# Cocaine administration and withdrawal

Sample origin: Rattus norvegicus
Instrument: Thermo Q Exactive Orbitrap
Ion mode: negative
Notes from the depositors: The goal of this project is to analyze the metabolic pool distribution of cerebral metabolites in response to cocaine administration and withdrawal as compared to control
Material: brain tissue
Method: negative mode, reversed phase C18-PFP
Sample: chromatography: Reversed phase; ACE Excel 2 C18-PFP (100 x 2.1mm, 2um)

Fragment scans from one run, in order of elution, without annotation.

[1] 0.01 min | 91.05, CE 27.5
m/z: 58.97 70.94 88.88 90.90
int: 3 5 3 100

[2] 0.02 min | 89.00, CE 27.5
m/z: 58.91 88.89
int: 1 100

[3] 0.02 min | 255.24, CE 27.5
m/z: 138.98 164.02 172.75 195.30 210.88 212.37 225.89 228.18 236.95 239.25 241.08 246.04 246.90 255.00
int: 2 2 3 3 11 6 6 2 100 3 2 11 7 29

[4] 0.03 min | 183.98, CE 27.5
m/z: 88.99 97.06 108.92 111.13 112.92 123.02 124.88 139.04 140.07 141.12 157.15 165.07 166.10 167.16
int: 38 6 11 8 10 6 11 100 12 11 7 83 21 10

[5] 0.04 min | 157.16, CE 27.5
m/z: 95.13 99.05 100.98 111.13 113.14 115.05 126.94 128.13 129.95 137.86 139.15 142.15 157.01
int: 1 1 1 2 2 1 2 1 2 1 6 1 100

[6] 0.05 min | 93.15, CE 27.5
m/z: 92.29 92.91
int: 8 100

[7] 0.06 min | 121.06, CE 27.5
m/z: 77.01 120.95
int: 3 100

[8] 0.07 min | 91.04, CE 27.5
m/z: 58.91 71.02 88.80 90.89
int: 7 8 3 100

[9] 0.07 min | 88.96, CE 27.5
m/z: 60.91 70.88 88.90
int: 1 1 100

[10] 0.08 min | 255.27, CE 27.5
m/z: 190.71 210.36 211.05 212.01 217.07 227.16 233.07 235.88 236.80 237.89 240.83 245.58 247.39 255.16
int: 1 9 13 3 2 3 9 10 100 20 2 18 2 42

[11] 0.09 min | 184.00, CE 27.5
m/z: 56.93 68.90 88.92 97.13 101.01 121.05 139.09 140.07 141.09 150.78 156.06 164.98 165.89 168.23
int: 8 17 56 11 18 7 81 7 41 16 9 100 19 13

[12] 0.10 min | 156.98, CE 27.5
m/z: 84.51 95.17 98.98 111.08 112.17 113.02 113.96 116.88 126.98 128.03 138.26 138.99 157.03
int: 1 1 1 2 3 6 3 1 1 1 2 5 100

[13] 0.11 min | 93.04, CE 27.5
m/z: 92.94
int: 100

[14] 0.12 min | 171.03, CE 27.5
m/z: 75.09 78.80 98.07 99.05 111.56 113.88 125.04 126.02 127.03 141.29 143.04 151.97 153.03 171.03
int: 4 2 1 1 1 1 11 12 46 2 4 6 30 100

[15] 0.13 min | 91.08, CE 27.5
m/z: 59.02 70.94 88.87 91.02
int: 5 8 6 100

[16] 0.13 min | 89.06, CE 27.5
m/z: 88.02 88.96
int: 6 100

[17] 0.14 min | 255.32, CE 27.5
m/z: 114.85 192.99 200.95 208.05 210.60 211.26 233.07 236.85 238.06 245.99 255.19
int: 1 2 1 2 5 8 12 100 10 9 17

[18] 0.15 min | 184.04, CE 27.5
m/z: 89.03 101.00 111.06 118.67 120.82 123.18 124.08 137.20 138.95 139.89 141.11 154.04 155.00 165.10
int: 28 6 7 8 7 5 7 7 100 15 22 11 9 67

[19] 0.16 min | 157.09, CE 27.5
m/z: 95.11 112.86 114.09 116.86 127.76 128.85 139.07 157.05
int: 1 5 1 1 1 1 3 100

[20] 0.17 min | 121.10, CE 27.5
m/z: 76.95 92.97 120.92
int: 4 2 100

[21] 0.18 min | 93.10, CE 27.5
m/z: 92.89
int: 100

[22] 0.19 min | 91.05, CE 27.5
m/z: 58.99 70.88 88.95 90.94
int: 7 5 3 100

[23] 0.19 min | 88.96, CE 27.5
m/z: 59.07 70.96 88.85
int: 1 1 100

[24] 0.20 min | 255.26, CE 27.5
m/z: 164.20 169.94 175.21 192.95 198.86 211.05 225.37 236.04 237.02 237.93 239.97 246.10 246.92 255.29
int: 4 5 6 4 6 7 5 13 100 13 7 7 14 31

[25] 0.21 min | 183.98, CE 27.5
m/z: 88.87 97.11 100.94 108.96 121.19 125.02 138.93 140.02 141.01 150.98 155.05 155.85 165.05 165.71
int: 100 13 30 19 15 15 55 20 45 19 18 12 93 18

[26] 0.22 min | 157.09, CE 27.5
m/z: 59.00 82.87 95.07 99.98 101.04 111.06 112.30 113.08 113.80 116.93 125.09 127.99 138.89 157.04
int: 1 1 1 1 2 3 2 6 4 1 1 1 2 100

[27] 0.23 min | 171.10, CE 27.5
m/z: 73.08 77.09 83.03 98.90 108.82 125.05 126.06 127.04 139.06 141.07 143.13 151.83 153.10 171.17
int: 1 1 2 4 2 5 14 26 2 1 5 3 18 100

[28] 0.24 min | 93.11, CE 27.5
m/z: 92.27 92.90
int: 5 100

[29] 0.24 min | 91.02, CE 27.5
m/z: 58.99 70.98 89.10 90.86
int: 4 9 3 100

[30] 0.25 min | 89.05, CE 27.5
m/z: 87.97 88.90
int: 5 100

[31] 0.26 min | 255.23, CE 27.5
m/z: 140.77 169.09 210.00 210.81 212.04 232.27 236.24 236.91 237.59 238.24 240.12 245.80 246.95 255.11
int: 3 2 3 7 9 2 23 100 16 5 2 12 4 25

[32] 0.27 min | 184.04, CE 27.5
m/z: 56.61 68.90 89.00 111.17 124.02 138.39 139.12 139.98 141.12 143.13 154.53 155.21 164.90 165.99
int: 13 12 77 13 12 22 100 19 34 13 24 12 98 28

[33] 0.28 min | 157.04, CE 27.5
m/z: 71.03 74.90 87.00 99.00 100.97 111.95 112.90 117.21 138.95 157.03
int: 1 1 2 1 2 1 8 1 10 100

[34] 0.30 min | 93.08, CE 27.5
m/z: 92.87
int: 100

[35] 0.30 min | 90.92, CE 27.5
m/z: 58.84 71.01 88.87 90.97
int: 7 9 3 100

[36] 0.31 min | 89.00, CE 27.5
m/z: 70.94 89.03
int: 1 100

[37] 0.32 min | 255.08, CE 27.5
m/z: 147.86 191.98 198.24 210.74 221.69 227.92 236.09 236.92 237.91 241.18 244.82 245.57 246.45 255.04
int: 5 6 7 4 6 6 19 100 14 7 5 11 8 14

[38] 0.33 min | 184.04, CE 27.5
m/z: 73.10 89.09 95.98 109.23 110.96 112.03 125.17 138.46 139.13 140.15 141.01 155.09 164.95 166.77
int: 11 83 6 6 7 6 19 17 100 36 37 18 66 12

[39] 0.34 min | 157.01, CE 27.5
m/z: 85.04 113.01 113.97 120.92 127.96 138.97 157.06
int: 1 7 1 2 1 7 100

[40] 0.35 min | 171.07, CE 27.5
m/z: 59.07 99.15 110.94 123.06 125.11 126.05 127.12 128.04 138.03 142.13 152.26 152.99 154.14 171.05
int: 2 2 3 1 1 1 22 5 1 1 1 9 4 100

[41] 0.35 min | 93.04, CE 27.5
m/z: 92.90
int: 100

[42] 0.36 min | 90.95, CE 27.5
m/z: 59.03 70.99 88.91 90.99
int: 5 9 3 100

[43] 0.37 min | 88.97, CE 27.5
m/z: 71.02 88.95
int: 1 100

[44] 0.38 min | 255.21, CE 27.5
m/z: 137.09 141.24 174.91 210.97 218.64 222.87 231.99 235.71 236.90 238.05 245.19 246.00 247.03 255.29
int: 6 5 4 20 4 13 8 12 100 10 31 16 7 52

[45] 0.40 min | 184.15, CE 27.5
m/z: 69.05 88.95 97.20 101.02 123.09 139.10 140.24 140.99 153.11 155.12 157.23 165.08 166.17 167.02
int: 7 40 24 14 6 100 11 41 5 10 6 32 12 15

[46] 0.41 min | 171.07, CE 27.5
m/z: 71.05 98.95 111.22 112.15 123.24 124.93 126.10 127.05 128.04 134.87 143.71 152.18 153.05 171.03
int: 2 2 2 1 4 6 4 21 2 1 2 8 19 100

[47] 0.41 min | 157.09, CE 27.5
m/z: 84.99 101.03 110.97 112.01 113.07 116.79 126.44 128.09 138.18 138.98 140.04 157.11
int: 1 1 1 1 7 1 1 1 1 5 1 100

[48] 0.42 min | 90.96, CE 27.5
m/z: 58.96 70.94 88.95 90.95
int: 5 7 3 100

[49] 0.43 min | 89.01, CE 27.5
m/z: 88.04 88.95
int: 4 100

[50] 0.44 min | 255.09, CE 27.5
m/z: 97.21 179.80 184.11 209.99 211.19 213.07 223.23 225.90 236.87 237.85 244.98 246.01 247.03 255.11
int: 5 3 2 6 9 3 3 3 100 11 12 10 10 44

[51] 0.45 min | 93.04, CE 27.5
m/z: 91.79 92.94
int: 3 100

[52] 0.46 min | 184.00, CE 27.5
m/z: 68.64 85.05 89.08 96.88 100.68 127.11 137.18 138.95 140.00 141.14 153.12 165.01 166.12 167.08
int: 5 9 45 14 11 7 9 100 7 12 5 76 9 16

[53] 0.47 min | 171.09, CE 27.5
m/z: 85.14 86.92 99.06 109.02 125.06 125.92 126.99 140.03 140.65 143.01 151.21 152.41 153.09 171.07
int: 1 1 1 7 6 4 26 2 1 2 1 3 10 100

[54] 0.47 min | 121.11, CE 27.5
m/z: 76.99 77.97 120.85
int: 5 1 100

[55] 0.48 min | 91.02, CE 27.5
m/z: 59.03 71.04 88.92 90.86
int: 5 6 3 100

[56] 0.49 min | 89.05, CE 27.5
m/z: 87.93 88.93
int: 10 100

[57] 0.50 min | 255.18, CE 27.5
m/z: 167.10 179.04 182.92 193.10 211.14 228.16 234.91 235.86 236.82 237.90 241.85 245.99 246.88 255.15
int: 6 4 10 11 19 6 10 23 100 16 6 12 7 42

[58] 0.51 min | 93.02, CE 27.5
m/z: 92.98
int: 100

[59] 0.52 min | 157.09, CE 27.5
m/z: 71.00 100.95 113.03 113.91 114.92 127.90 138.02 139.10 157.06
int: 1 2 10 1 1 1 2 4 100

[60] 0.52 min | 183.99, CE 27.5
m/z: 56.92 89.09 108.97 113.05 121.23 124.97 136.93 139.09 139.96 141.07 153.15 155.07 157.13 165.00
int: 19 86 21 11 13 10 12 100 23 23 9 11 8 73
